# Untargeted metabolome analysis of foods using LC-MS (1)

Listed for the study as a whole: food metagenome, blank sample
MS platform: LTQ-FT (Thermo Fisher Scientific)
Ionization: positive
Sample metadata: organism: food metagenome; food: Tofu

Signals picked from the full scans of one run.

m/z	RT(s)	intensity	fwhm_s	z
542.273	3068	3.0e4	13	2
1107.497	3068	2.6e4	21	1
690.551	3068	2.3e4	23	-
613.827	3068	2.1e4	41	-
943.529	3070	5.5e4	21	1
1179.584	3070	4.6e4	12	1
661.141	3070	3.0e4	49	1
1121.578	3072	7.6e4	21	1
915.807	3072	2.2e4	14	3
925.519	3072	2.2e4	14	1
596.162	3074	3.8e4	42	1
561.125	3076	5.0e4	19	1
978.418	3078	6.0e4	17	-
507.114	3078	2.8e4	36	1
667.307	3082	9.3e4	15	2
1123.557	3082	6.2e4	24	1
1221.631	3084	8.4e4	13	1
1105.546	3084	3.8e4	15	1
913.518	3084	2.4e4	15	1
608.294	3095	9.3e4	13	2
663.267	3095	6.8e4	22	1
937.481	3095	6.1e4	15	1
1411.644	3098	2.9e4	24	1
1119.563	3106	5.8e4	15	1
783.454	3106	4.1e4	15	1
1247.607	3106	2.8e4	26	1
1314.887	3106	2.6e4	13	-
560.283	3106	2.4e4	15	-
669.825	3109	3.3e4	13	2
1105.520	3111	3.4e4	20	1
773.303	3113	3.6e4	15	1
1089.551	3115	5.2e4	13	1
551.278	3115	3.3e4	13	2
1101.552	3115	2.3e4	15	1
1295.632	3115	2.2e4	17	1
989.498	3117	5.8e4	15	1
911.407	3117	3.2e4	15	1
1133.579	3117	2.9e4	17	1
542.272	3119	1.0e5	13	2
647.272	3119	8.6e4	16	1
1083.541	3119	4.3e4	16	1
651.304	3122	2.5e4	16	-
1299.618	3124	9.5e4	11	2
690.555	3124	2.3e4	39	-
698.327	3126	4.5e4	28	2
704.280	3126	3.8e4	9	2
1354.041	3128	6.1e4	11	2
415.124	3128	4.1e4	11	1
1077.552	3128	3.8e4	15	1
420.151	3128	3.3e4	17	1
690.568	3128	3.1e4	16	-
685.835	3128	3.1e4	21	2
613.841	3128	2.8e4	16	-
920.736	3128	2.3e4	18	3
789.213	3128	2.2e4	34	-
976.436	3128	2.2e4	18	-
1353.464	3131	3.5e4	15	1
668.317	3131	3.2e4	18	2
613.854	3131	2.8e4	13	-
704.282	3133	3.4e4	9	2
677.279	3133	2.8e4	21	2
1362.156	3133	2.8e4	17	2
1134.569	3136	2.3e4	17	2
960.416	3136	2.3e4	17	2
1331.599	3138	3.8e4	11	1
945.510	3140	3.8e4	20	-
1307.632	3142	6.4e4	14	1
913.518	3142	5.0e4	14	1
960.668	3142	3.2e4	15	-
1089.551	3144	2.5e4	16	-
475.124	3152	6.6e4	15	1
991.513	3159	5.6e4	16	-
667.308	3161	3.2e4	14	2
1279.637	3163	3.0e4	16	1
1395.647	3168	7.5e4	13	1
1215.585	3168	4.4e4	15	1
608.294	3168	2.9e4	13	2
1053.530	3168	2.1e4	15	1
1338.146	3170	8.6e4	15	2
379.124	3170	3.0e4	20	-
1091.565	3172	6.4e4	33	1
959.475	3172	2.7e4	18	1
641.224	3174	4.3e4	15	1
1191.583	3176	2.9e4	38	1
550.270	3179	6.0e4	15	2
1099.534	3179	4.7e4	15	1
662.316	3179	3.8e4	15	2
945.508	3181	3.5e4	18	1
577.229	3181	3.2e4	15	1
1061.556	3183	5.8e4	16	1
1295.632	3183	2.3e4	16	1
677.321	3183	2.2e4	18	1
666.300	3185	1.0e5	14	2
1075.572	3188	4.7e4	18	1
649.288	3188	4.3e4	20	1
1411.644	3190	4.3e4	16	1
841.956	3190	2.5e4	13	2
1207.579	3192	6.0e4	15	1
973.503	3194	4.4e4	20	1
859.303	3194	3.0e4	15	1
989.498	3196	3.1e4	19	1
625.297	3203	3.6e4	21	2
421.134	3203	2.6e4	15	1
485.145	3207	8.6e4	13	1
669.826	3209	3.7e4	9	2
1293.620	3209	2.7e4	13	2
1279.639	3211	2.8e4	15	1
1192.087	3213	3.4e4	13	1
959.524	3222	7.6e4	26	1
631.277	3226	4.1e4	18	1
989.498	3226	2.9e4	20	1
727.355	3226	2.7e4	13	1
1307.630	3235	3.9e4	17	1
929.512	3237	7.1e4	19	1
654.317	3237	5.4e4	19	2
1289.620	3242	4.5e4	15	1
617.261	3250	4.2e4	15	1
599.251	3250	2.5e4	15	1
957.508	3252	4.1e4	19	1
1045.524	3255	6.7e4	15	1
1161.572	3259	7.9e4	13	1
783.454	3259	4.2e4	18	1
1379.653	3259	2.2e4	16	1
915.497	3261	6.1e4	20	1
647.272	3266	5.5e4	16	1
379.124	3273	4.7e4	18	1
915.461	3277	3.8e4	14	1
1191.507	3279	5.6e4	16	1
929.514	3279	2.4e4	18	1
1133.580	3281	5.4e4	14	2
1061.557	3281	3.7e4	18	1
1235.611	3286	5.3e4	14	2
971.488	3286	4.8e4	18	1
765.371	3286	2.5e4	16	1
1076.055	3286	2.3e4	14	1
690.562	3288	2.8e4	22	-
613.835	3288	2.6e4	22	-
699.330	3288	2.5e4	25	-
289.092	3291	8.0e4	16	1
1395.544	3291	5.3e4	13	1
1045.525	3291	4.1e4	18	1
1396.047	3291	3.1e4	13	2
725.286	3291	2.9e4	16	2
1107.445	3291	2.2e4	18	1
975.469	3293	3.4e4	16	1
471.259	3295	3.8e4	7	2
690.548	3295	2.7e4	13	-
613.823	3295	2.7e4	13	-
1186.102	3297	3.3e4	26	-
613.843	3299	2.2e4	33	-
649.289	3302	1.0e5	15	1
625.298	3302	6.9e4	15	2
945.512	3302	2.3e4	11	-
1249.595	3302	2.2e4	13	1
1040.526	3302	2.2e4	20	2
527.738	3302	2.1e4	15	2
986.485	3304	4.5e4	11	2
500.779	3304	4.0e4	15	2
633.401	3304	3.7e4	26	1
960.027	3304	3.1e4	13	1
519.753	3304	2.9e4	13	2
548.252	3304	2.4e4	11	2
1091.570	3306	7.2e4	17	1
615.391	3306	2.4e4	24	1
1287.609	3310	5.1e4	13	1
1186.604	3310	3.9e4	24	2
727.329	3312	4.4e4	17	1
1123.558	3312	3.6e4	13	1
975.430	3312	2.2e4	17	1
975.468	3317	6.3e4	17	1
706.840	3317	5.2e4	30	-
1398.657	3317	4.9e4	17	1
725.286	3317	3.0e4	21	2
1337.645	3323	4.2e4	21	1
1278.610	3325	8.6e4	15	2
624.307	3325	2.7e4	15	2
1177.564	3327	2.8e4	13	1
989.498	3329	5.0e4	17	1
1451.637	3329	3.7e4	13	1
1045.525	3334	2.2e4	13	1
1387.645	3336	2.2e4	15	2
690.328	3338	9.5e4	15	2
633.292	3338	8.5e4	28	1
813.464	3340	9.5e4	18	1
1233.595	3340	4.9e4	16	1
945.508	3340	2.6e4	20	1
596.294	3340	2.3e4	16	2
1077.552	3340	2.2e4	18	1
666.318	3342	5.8e4	16	2
1380.152	3342	3.3e4	11	2
698.841	3342	2.9e4	9	2
1075.572	3345	6.8e4	18	1
1089.588	3347	5.4e4	16	1
645.313	3349	5.6e4	16	2
1045.562	3349	5.0e4	26	1
776.788	3349	2.3e4	9	2
331.102	3352	3.9e4	9	1
1033.422	3352	2.4e4	16	1
735.843	3354	7.8e4	11	2
957.509	3354	4.5e4	33	1
727.274	3354	4.2e4	11	2
991.463	3354	2.9e4	15	1
1454.159	3358	8.2e4	10	1
256.068	3358	8.0e4	14	-
989.499	3360	2.7e4	16	1
690.551	3360	2.3e4	21	-
613.825	3360	2.3e4	15	-
1416.653	3362	4.4e4	12	2
509.123	3362	3.7e4	16	1
1380.152	3364	2.6e4	14	-
1093.573	3368	4.4e4	14	1
945.508	3368	2.8e4	14	1
256.067	3368	2.2e4	24	1
1077.550	3370	2.6e4	14	1
644.305	3374	3.8e4	14	2
1321.648	3374	3.3e4	20	1
1313.633	3376	3.1e4	10	2
552.434	3376	2.5e4	21	-
394.598	3376	2.3e4	19	-
289.092	3376	2.1e4	35	-
783.455	3378	5.9e4	19	1
911.503	3378	5.6e4	19	1
651.411	3378	4.9e4	17	1
613.811	3378	3.9e4	19	-
929.468	3378	2.8e4	19	1
698.300	3380	7.5e4	19	2
689.321	3380	3.7e4	15	2
975.431	3380	3.5e4	26	1
747.086	3380	3.0e4	27	-
675.747	3380	2.5e4	21	-
610.565	3380	2.2e4	27	-
673.218	3380	2.1e4	23	-
1233.596	3382	7.4e4	21	1
462.161	3382	4.9e4	21	1
706.840	3382	4.6e4	19	2
843.093	3382	4.5e4	27	-
964.820	3382	3.9e4	42	-
614.737	3382	3.8e4	27	-
750.201	3382	3.6e4	23	-
612.644	3382	3.5e4	46	-
562.949	3382	3.5e4	25	-
517.716	3382	3.1e4	25	-
562.070	3382	3.0e4	31	-
1314.617	3382	2.9e4	13	2
519.209	3382	2.8e4	25	1
677.018	3382	2.7e4	30	-
613.819	3382	2.5e4	13	-
516.972	3382	2.5e4	31	-
748.640	3382	2.5e4	30	-
560.320	3382	2.4e4	27	-
561.194	3382	2.4e4	27	-
943.749	3382	2.2e4	13	-
552.424	3382	2.2e4	13	-
725.286	3384	4.2e4	24	2
813.465	3384	4.0e4	28	1
962.240	3384	3.6e4	31	-
555.265	3384	3.3e4	15	2
967.414	3384	3.0e4	23	-
1108.019	3384	3.0e4	11	-
1404.167	3384	2.9e4	13	2
959.674	3384	2.9e4	42	-
948.741	3384	2.7e4	15	3
330.118	3384	2.7e4	17	-
1120.607	3384	2.5e4	33	-
1395.470	3384	2.4e4	17	1
1234.097	3384	2.4e4	13	2
1381.017	3384	2.3e4	13	-
1124.107	3384	2.2e4	35	-
690.523	3386	3.0e4	13	-
581.222	3386	2.5e4	19	2
1247.613	3386	2.4e4	17	1
717.300	3386	2.4e4	24	2
941.515	3389	6.6e4	15	1
1416.659	3389	4.6e4	15	2
624.308	3389	3.8e4	17	2
1437.661	3391	4.7e4	13	1
1075.573	3393	3.3e4	18	1
1045.526	3395	2.3e4	22	1
899.503	3400	7.6e4	16	1
1337.646	3400	2.8e4	13	1
666.318	3402	4.1e4	15	2
618.343	3404	8.2e4	28	1
712.324	3406	3.7e4	16	2
1061.556	3406	3.7e4	16	1
289.092	3411	3.9e4	11	-
463.145	3413	4.9e4	15	1
1438.162	3413	4.5e4	11	1
1409.160	3417	5.0e4	30	-
659.310	3417	4.2e4	17	2
1409.662	3417	3.9e4	32	-
665.311	3417	3.5e4	15	2
286.079	3417	2.2e4	11	-
795.454	3421	5.9e4	17	1
1091.566	3428	8.9e4	17	1
1380.154	3428	8.8e4	13	2
421.134	3428	5.6e4	19	1
633.293	3430	4.7e4	17	1
462.161	3430	2.4e4	19	-
289.092	3432	4.2e4	17	1
1408.658	3432	3.6e4	30	-
510.224	3432	3.0e4	17	1
1410.163	3432	2.5e4	30	-
945.508	3434	5.7e4	17	1
683.320	3434	4.9e4	20	2
783.454	3436	2.6e4	13	-
745.787	3436	2.5e4	6	2
1201.604	3438	4.6e4	17	1
601.305	3438	3.5e4	15	2
1061.556	3438	3.4e4	17	1
923.503	3443	4.7e4	22	1
987.483	3443	3.3e4	15	1
1122.531	3445	2.1e4	15	1
1232.119	3447	2.9e4	15	1
1231.534	3447	2.8e4	15	1
929.514	3454	5.6e4	33	1
976.473	3454	3.0e4	34	1
762.332	3454	2.4e4	13	2
289.092	3463	2.6e4	11	-
704.327	3465	2.8e4	16	2
690.559	3465	2.6e4	21	-
1075.538	3465	2.5e4	21	1
1095.061	3465	2.3e4	16	2
463.145	3468	6.7e4	7	1
957.412	3468	5.1e4	16	1
957.548	3468	4.9e4	18	1
811.451	3468	3.6e4	23	1
959.424	3468	2.8e4	18	1
613.833	3470	2.7e4	18	-
665.311	3470	2.3e4	16	2
789.207	3470	2.1e4	18	-
978.529	3472	3.4e4	36	-
975.428	3472	2.9e4	30	1
1197.095	3472	2.5e4	14	2
975.469	3474	6.9e4	34	-
727.846	3474	5.7e4	18	2
958.427	3474	2.9e4	18	-
613.812	3474	2.8e4	11	-
690.534	3474	2.5e4	16	-
649.396	3477	2.6e4	20	1
927.499	3479	7.0e4	18	1
971.489	3481	6.8e4	18	1
666.319	3481	5.4e4	15	2
1101.552	3481	2.7e4	22	1
1236.607	3481	2.7e4	36	1
1291.602	3483	4.1e4	15	1
974.508	3483	2.3e4	56	-
829.460	3485	8.9e4	15	1
1262.600	3485	2.3e4	15	2
289.092	3488	5.4e4	18	1
617.801	3488	3.8e4	19	1
961.506	3488	3.0e4	17	1
1263.074	3488	2.1e4	11	1
1390.256	3490	2.6e4	26	-
647.272	3490	2.4e4	19	1
1421.664	3492	2.4e4	15	1
1149.573	3494	2.2e4	18	1
543.281	3498	2.2e4	15	2
675.323	3501	9.1e4	17	2
1349.642	3501	7.1e4	15	1
1071.540	3501	2.3e4	19	1
601.305	3505	5.3e4	17	2
923.502	3505	4.4e4	17	1
659.310	3507	1.0e5	13	2
1203.582	3518	7.6e4	14	-
689.302	3523	5.5e4	16	2
748.334	3523	5.2e4	16	2
1421.663	3529	7.6e4	18	1
463.145	3529	2.8e4	16	1
811.448	3532	5.5e4	18	1
989.498	3532	4.9e4	16	1
635.416	3532	2.8e4	16	1
646.302	3534	7.8e4	13	2
929.512	3534	4.7e4	18	1
423.362	3534	2.8e4	18	1
1107.561	3536	3.0e4	18	1
719.331	3536	2.5e4	22	2
1386.005	3540	3.4e4	35	2
1365.635	3540	2.6e4	15	1
1149.572	3540	2.2e4	15	1
1218.593	3543	3.9e4	13	2
543.782	3543	3.8e4	20	2
1144.570	3543	3.1e4	13	2
1159.577	3545	5.4e4	13	2
1085.494	3545	3.0e4	15	1
289.092	3547	2.6e4	26	-
421.134	3549	9.4e4	18	1
617.280	3549	2.8e4	18	2
687.823	3549	2.3e4	7	-
525.161	3549	2.2e4	15	1
813.431	3551	7.7e4	18	1
462.161	3551	3.6e4	18	1
1233.451	3551	3.1e4	15	1
1236.580	3551	2.4e4	13	-
631.383	3551	2.4e4	13	1
957.474	3554	3.4e4	15	1
1334.622	3556	7.4e4	13	2
575.251	3556	5.9e4	15	1
781.439	3556	5.1e4	17	1
649.396	3556	4.3e4	17	1
1236.607	3556	3.4e4	22	-
